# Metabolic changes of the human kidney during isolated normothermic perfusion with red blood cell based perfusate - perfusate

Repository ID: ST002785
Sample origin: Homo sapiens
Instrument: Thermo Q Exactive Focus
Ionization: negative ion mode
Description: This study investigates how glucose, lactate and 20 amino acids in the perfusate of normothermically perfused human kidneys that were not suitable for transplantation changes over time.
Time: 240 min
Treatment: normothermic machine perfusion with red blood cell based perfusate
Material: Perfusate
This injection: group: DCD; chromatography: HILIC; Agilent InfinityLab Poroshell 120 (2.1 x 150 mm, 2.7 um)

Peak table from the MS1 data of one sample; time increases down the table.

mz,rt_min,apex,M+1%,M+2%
222.040,2.08,3.5e4,-,-
169.834,2.08,7.7e4,-,-
385.093,2.08,6.7e4,-,-
575.468,2.08,3.1e4,-,-
445.332,2.08,3.0e4,-,-
333.131,2.08,3.0e4,-,-
227.130,2.08,2.7e4,-,-
595.494,2.09,9.6e4,45,-
192.911,2.09,9.0e4,-,-
127.001,2.09,5.2e4,-,-
155.865,2.09,3.9e4,-,-
199.134,2.09,3.5e4,-,-
449.364,2.09,2.9e4,-,-
113.097,2.09,5.6e4,-,-
417.066,2.10,3.1e4,-,-
130.095,2.11,4.7e4,-,-
187.051,2.11,3.1e4,-,-
309.077,2.11,1.8e5,13,-
593.478,2.11,5.9e4,43,-
125.900,2.11,4.0e4,-,-
162.934,2.11,3.6e4,-,-
416.063,2.12,2.2e5,-,-
226.018,2.12,6.7e4,-,-
345.054,2.12,5.0e4,-,-
182.028,2.12,4.7e4,-,-
173.118,2.12,3.3e4,-,-
101.061,2.13,2.5e5,7,-
150.002,2.13,4.4e4,-,-
127.076,2.13,2.8e4,-,-
371.077,2.15,4.1e4,-,-
141.924,2.15,3.8e4,-,-
447.134,2.15,2.9e4,-,-
196.903,2.16,6.7e4,-,-
74.033,2.16,3.2e4,-,-
279.960,2.17,4.2e4,-,-
206.045,2.19,4.7e4,-,-
161.935,2.20,1.5e5,-,-
204.942,2.21,3.9e4,-,-
162.934,2.22,3.4e4,-,-
125.900,2.22,2.8e4,-,-
163.076,2.24,2.9e4,-,-
136.863,2.24,1.6e5,-,-
183.934,2.24,2.8e4,-,-
168.999,2.31,8.2e4,-,-
453.176,2.33,2.0e5,-,-
204.976,2.34,5.3e4,-,-
229.020,2.35,3.7e4,-,-
454.180,2.35,4.7e4,20,-
197.031,2.36,3.2e4,-,-
136.898,2.42,3.5e4,-,-
248.080,2.47,3.2e4,-,-
202.051,2.56,3.2e4,-,-
136.898,2.58,3.5e4,-,-
242.176,2.63,3.9e4,-,-
353.160,2.69,1.2e5,28,-
389.137,2.69,3.8e4,-,-
127.040,2.78,7.8e4,-,-
136.898,2.83,3.9e4,-,-
151.061,2.84,1.2e5,-,-
88.012,2.86,7.3e4,-,-
267.073,2.87,3.2e4,-,-
141.011,2.87,3.1e4,-,-
216.961,2.91,2.8e4,-,-
230.990,2.94,4.2e4,-,-
279.039,3.01,1.3e5,-,-
202.928,3.03,5.4e4,-,-
257.939,3.05,1.2e5,-,-
281.036,3.06,4.8e4,-,-
122.033,3.15,2.8e4,-,-
200.931,3.15,1.0e5,-,-
279.011,3.19,2.7e4,-,-
152.023,3.20,4.7e4,-,-
173.005,3.22,1.9e5,-,-
946.000,3.23,4.4e4,-,-
427.654,3.24,2.9e4,-,-
187.003,3.24,8.8e4,-,-
99.926,3.24,3.6e4,-,-
945.501,3.25,3.4e4,-,-
127.026,3.25,1.4e5,-,-
189.000,3.25,3.1e4,-,-
129.940,3.30,2.9e4,-,-
980.004,3.30,3.0e4,-,-
198.934,3.31,7.8e4,-,-
945.001,3.31,3.7e4,-,-
92.025,3.32,3.2e4,-,-
427.654,3.34,3.7e4,-,-
981.335,3.34,3.1e4,-,-
173.001,3.34,2.7e4,-,-
224.007,3.35,9.5e4,-,-
143.970,3.35,3.6e4,-,-
499.656,3.36,7.0e4,-,-
314.905,3.36,5.2e4,-,-
411.983,3.36,4.8e4,-,-
837.002,3.36,5.2e4,110,-
180.947,3.36,3.9e4,-,-
944.004,3.36,3.7e4,-,-
980.669,3.36,2.8e4,-,-
465.984,3.36,2.8e4,-,-
839.998,3.37,5.4e4,-,-
500.321,3.37,5.1e4,-,-
281.054,3.37,4.2e4,-,-
136.028,3.37,3.1e4,-,-
312.908,3.37,1.2e5,26,-
136.034,3.37,1.1e5,-,-
222.010,3.37,6.8e4,-,-
333.915,3.37,3.0e4,-,-
410.984,3.37,2.8e4,-,-
409.986,3.38,8.3e4,-,-
498.990,3.38,7.9e4,-,-
327.485,3.38,7.5e4,-,-
172.011,3.38,3.5e4,-,-
328.484,3.39,1.5e5,-,-
695.330,3.39,5.2e4,-,-
278.938,3.39,4.8e4,-,-
382.485,3.39,4.0e4,-,-
141.011,3.39,3.0e4,-,-
463.987,3.39,5.5e4,-,-
623.994,3.39,3.2e4,-,-
692.667,3.39,2.8e4,-,-
199.954,3.40,5.2e4,-,-
311.912,3.40,3.2e4,-,-
301.982,3.41,1.7e5,-,-
836.004,3.41,7.6e4,-,-
696.662,3.41,4.5e4,-,-
838.999,3.41,4.5e4,100,-
252.973,3.41,4.4e4,-,-
355.984,3.41,9.0e4,-,-
461.990,3.41,5.4e4,-,-
694.664,3.41,5.3e4,-,-
383.484,3.41,4.3e4,-,-
835.338,3.41,3.2e4,-,-
426.988,3.41,3.0e4,-,-
515.992,3.42,6.3e4,-,-
836.669,3.42,4.8e4,-,-
496.993,3.42,4.1e4,-,-
332.478,3.42,3.8e4,-,-
258.921,3.42,6.6e4,-,-
458.995,3.42,4.4e4,-,-
141.973,3.42,3.3e4,-,-
196.973,3.42,3.2e4,-,-
248.979,3.43,2.0e5,-,-
464.986,3.43,1.6e5,-,-
250.976,3.43,1.5e5,-,-
303.979,3.43,1.4e5,-,-
246.982,3.43,1.3e5,-,-
331.918,3.43,1.1e5,-,-
407.989,3.43,5.6e4,-,-
435.489,3.43,4.0e4,-,-
488.492,3.43,3.7e4,-,-
408.987,3.43,3.6e4,-,-
783.000,3.43,3.5e4,-,-
127.943,3.44,2.1e5,-,-
305.976,3.44,5.5e4,-,-
226.004,3.44,4.6e4,-,-
356.915,3.44,4.5e4,-,-
944.504,3.44,3.3e4,-,-
381.487,3.44,3.2e4,-,-
462.989,3.44,2.2e5,-,-
329.482,3.44,1.8e5,-,-
460.992,3.44,1.5e5,-,-
276.931,3.44,1.2e5,-,-
331.479,3.44,8.5e4,-,-
434.893,3.44,4.0e4,-,-
513.995,3.44,3.9e4,-,-
158.049,3.44,3.4e4,-,-
275.935,3.44,3.0e4,-,-
91.967,3.45,1.7e5,-,-
94.990,3.45,1.5e5,-,-
943.504,3.45,2.8e4,-,-
352.988,3.45,2.8e4,-,-
178.949,3.46,7.4e4,-,-
490.489,3.46,4.8e4,-,-
199.970,3.47,2.5e5,-,-
299.985,3.47,8.5e4,-,-
500.987,3.47,3.8e4,-,-
354.985,3.47,1.2e5,-,-
357.981,3.47,6.6e4,-,-
384.482,3.47,3.1e4,-,-
356.982,3.48,1.2e5,-,-
498.324,3.48,7.4e4,-,-
497.659,3.48,6.3e4,-,-
358.979,3.48,5.1e4,-,-
838.667,3.48,4.6e4,-,-
353.987,3.48,4.2e4,-,-
330.481,3.49,1.5e5,-,-
110.917,3.49,1.4e5,-,-
693.999,3.49,4.2e4,-,-
436.487,3.49,3.4e4,-,-
176.952,3.49,6.0e4,-,-
466.983,3.50,7.4e4,-,-
517.989,3.50,5.4e4,-,-
234.931,3.50,4.7e4,-,-
489.491,3.50,4.5e4,-,-
943.004,3.50,2.8e4,-,-
355.918,3.50,2.7e4,-,-
838.001,3.51,1.0e5,-,-
329.922,3.51,1.0e5,-,-
695.996,3.51,4.2e4,-,-
693.333,3.51,3.4e4,-,-
200.951,3.51,3.3e4,-,-
